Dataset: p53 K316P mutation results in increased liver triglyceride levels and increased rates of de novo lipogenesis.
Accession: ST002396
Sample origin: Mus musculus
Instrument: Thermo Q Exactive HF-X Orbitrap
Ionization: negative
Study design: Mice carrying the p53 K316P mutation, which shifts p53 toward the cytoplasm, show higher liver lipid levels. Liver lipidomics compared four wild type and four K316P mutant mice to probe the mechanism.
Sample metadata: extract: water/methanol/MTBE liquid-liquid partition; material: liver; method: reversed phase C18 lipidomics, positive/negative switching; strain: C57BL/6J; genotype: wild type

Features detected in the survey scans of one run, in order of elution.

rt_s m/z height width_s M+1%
879 863.500 2.3e5 11 -
879 440.999 1.8e5 82 -
879 374.989 1.5e5 45 -
879 355.020 1.4e5 77 -
879 324.991 1.3e5 58 -
879 449.023 1.2e5 37 -
879 395.013 1.2e5 53 -
879 861.600 1.2e5 16 -
879 565.050 1.0e5 11 -
879 328.985 1.0e5 54 -
879 563.034 9.0e4 12 -
879 390.982 8.6e4 16 -
879 409.311 8.2e4 9 -
879 259.001 7.6e4 31 -
881 898.106 3.2e5 15 -
881 723.479 2.3e5 9 60
881 577.593 1.7e5 27 -
881 417.017 1.5e5 53 -
881 315.007 1.3e5 50 -
881 468.992 1.1e5 64 -
881 269.003 9.5e4 17 -
881 346.994 8.6e4 19 -
882 218.712 2.4e5 16 -
882 473.005 1.7e5 106 -
882 327.006 1.7e5 79 -
882 519.027 1.5e5 15 -
882 1511.076 1.5e5 8 -
882 284.997 1.5e5 54 -
882 397.010 1.4e5 72 -
882 223.028 1.2e5 11 -
882 351.007 1.2e5 28 -
882 399.026 1.2e5 15 -
882 497.024 1.2e5 39 -
882 569.024 1.1e5 15 -
882 489.017 1.1e5 8 -
882 303.007 1.1e5 23 -
882 282.982 1.0e5 26 -
882 296.997 1.0e5 42 -
882 493.030 1.0e5 15 -
882 469.011 8.8e4 8 -
882 441.034 8.7e4 8 -
882 463.040 8.7e4 11 -
882 313.010 8.4e4 27 -
882 271.001 7.7e4 11 -
882 238.994 7.1e4 16 -
882 459.008 6.9e4 5 -
883 1051.918 3.1e5 5 -
883 1716.244 2.1e5 31 93
883 300.991 1.8e5 42 -
883 322.994 1.6e5 27 -
883 399.007 1.4e5 88 -
883 334.994 1.3e5 16 -
883 329.004 1.3e5 35 -
883 338.988 1.3e5 42 -
883 861.622 1.2e5 8 -
883 385.010 1.2e5 71 -
883 389.005 1.1e5 66 -
883 339.007 1.1e5 58 -
883 456.992 1.1e5 9 -
883 413.024 1.0e5 18 -
883 387.007 9.7e4 38 -
883 378.982 9.3e4 13 -
883 613.031 9.2e4 11 -
883 337.030 8.0e4 5 -
885 1111.938 8.5e5 7 75
885 1536.091 3.8e5 9 94
885 491.014 1.2e5 33 -
885 1558.072 1.2e5 7 115
885 1198.820 1.1e5 22 -
885 431.032 1.1e5 13 -
885 420.992 1.1e5 50 -
885 366.982 9.7e4 16 -
885 299.259 8.2e4 15 -
885 478.996 7.6e4 13 -
885 450.983 7.5e4 12 -
886 1418.103 4.8e5 7 115
886 918.852 4.5e5 7 52
886 864.542 1.7e5 11 -
886 240.990 1.4e5 31 -
886 587.015 1.2e5 26 -
886 368.979 9.6e4 33 -
886 555.008 9.5e4 17 -
886 475.019 9.4e4 15 -
886 283.001 9.4e4 28 -
887 248.961 2.2e5 52 -
887 236.996 1.6e5 48 -
887 323.013 1.5e5 34 -
887 326.988 1.4e5 58 -
887 1421.947 1.2e5 15 -
887 290.987 1.1e5 52 -
887 406.995 1.0e5 15 -
887 428.998 1.0e5 11 -
887 439.019 9.8e4 26 -
887 524.998 9.4e4 13 -
887 344.998 8.8e4 28 -
887 473.283 8.2e4 12 -
887 213.014 7.8e4 11 -
889 280.940 2.2e5 11 -
889 398.230 1.3e5 27 -
889 501.017 1.1e5 20 -
889 579.008 8.9e4 11 -
889 1802.121 8.7e4 8 -
890 532.215 1.3e5 10 -
890 331.021 1.0e5 41 -
890 457.030 9.9e4 18 -
890 352.985 8.7e4 12 -
891 1193.939 2.5e5 5 109
891 1265.982 1.4e5 26 -
891 280.985 1.0e5 18 -
891 496.100 1.0e5 19 -
891 500.999 9.7e4 12 -
891 599.015 7.9e4 15 -
893 1065.933 8.4e5 5 66
893 958.883 6.2e5 10 83
893 218.716 2.7e5 10 -
893 529.306 1.9e5 41 -
893 1115.923 1.8e5 5 -
893 396.991 1.5e5 39 -
893 457.011 1.2e5 24 -
893 276.991 1.1e5 58 -
893 416.998 1.1e5 28 -
893 498.042 8.6e4 15 -
893 323.190 8.5e4 23 -
894 922.837 4.0e5 10 -
894 1392.224 3.7e5 6 96
894 591.610 1.4e5 48 -
894 511.020 1.2e5 41 -
894 372.991 1.2e5 39 -
894 1724.246 1.1e5 10 -
894 295.175 8.9e4 15 -
895 1696.220 3.2e5 39 -
895 832.513 1.4e5 13 -
895 355.000 1.4e5 63 -
895 323.107 1.2e5 25 -
895 1217.834 1.0e5 15 -
897 353.201 6.3e5 166 23
897 1527.192 2.4e5 5 103
897 377.086 1.9e5 15 -
897 1185.835 1.5e5 23 -
897 410.988 1.4e5 14 -
897 283.265 1.2e5 33 -
897 507.008 1.0e5 14 -
897 771.640 8.5e4 11 -
898 863.543 5.0e5 22 35
898 463.001 1.9e5 65 -
898 683.046 1.8e5 14 -
898 862.540 1.6e5 15 -
898 1765.949 1.1e5 15 -
898 220.984 9.5e4 20 -
898 367.907 7.0e4 8 -
900 311.169 1.3e6 188 -
900 266.152 5.0e5 184 -
900 397.227 4.2e5 191 -
900 367.001 1.4e5 31 -
900 356.998 1.3e5 20 -
900 515.014 1.1e5 24 -
900 583.040 1.0e5 15 -
900 384.936 9.9e4 7 -
900 471.026 9.9e4 34 -
900 381.016 9.3e4 10 -
900 362.989 9.2e4 34 -
901 542.089 3.3e5 245 -
901 605.625 1.5e5 31 -
901 387.026 1.4e5 39 -
901 367.019 1.4e5 67 -
901 316.948 1.3e5 25 -
901 361.167 1.3e5 11 -
901 485.005 1.2e5 75 -
901 470.989 1.2e5 15 -
901 343.000 1.2e5 53 -
901 488.998 9.6e4 15 -
901 288.991 9.3e4 19 -
901 409.011 8.7e4 28 -
901 357.016 7.3e4 12 -
902 509.005 1.3e5 8 -
902 378.982 1.2e5 14 -
902 489.017 1.2e5 37 -
902 302.987 1.2e5 61 -
902 463.020 1.2e5 11 -
902 354.982 1.1e5 33 -
902 298.072 1.1e5 54 -
902 324.991 1.0e5 15 -
902 513.036 9.9e4 14 -
902 389.005 9.5e4 37 -
902 366.982 9.0e4 18 -
902 439.020 8.6e4 10 -
902 427.001 8.5e4 23 -
904 1365.976 2.0e5 112 -
904 218.711 1.8e5 20 -
904 587.015 1.5e5 22 -
904 279.164 1.3e5 37 -
904 630.042 1.3e5 16 -
904 386.988 1.2e5 26 -
904 1099.003 1.1e5 5 -
904 404.997 1.1e5 46 -
904 1819.197 1.0e5 22 -
904 415.019 9.3e4 18 -
905 1075.074 1.5e5 88 -
905 680.036 1.4e5 64 -
905 417.017 1.2e5 27 -
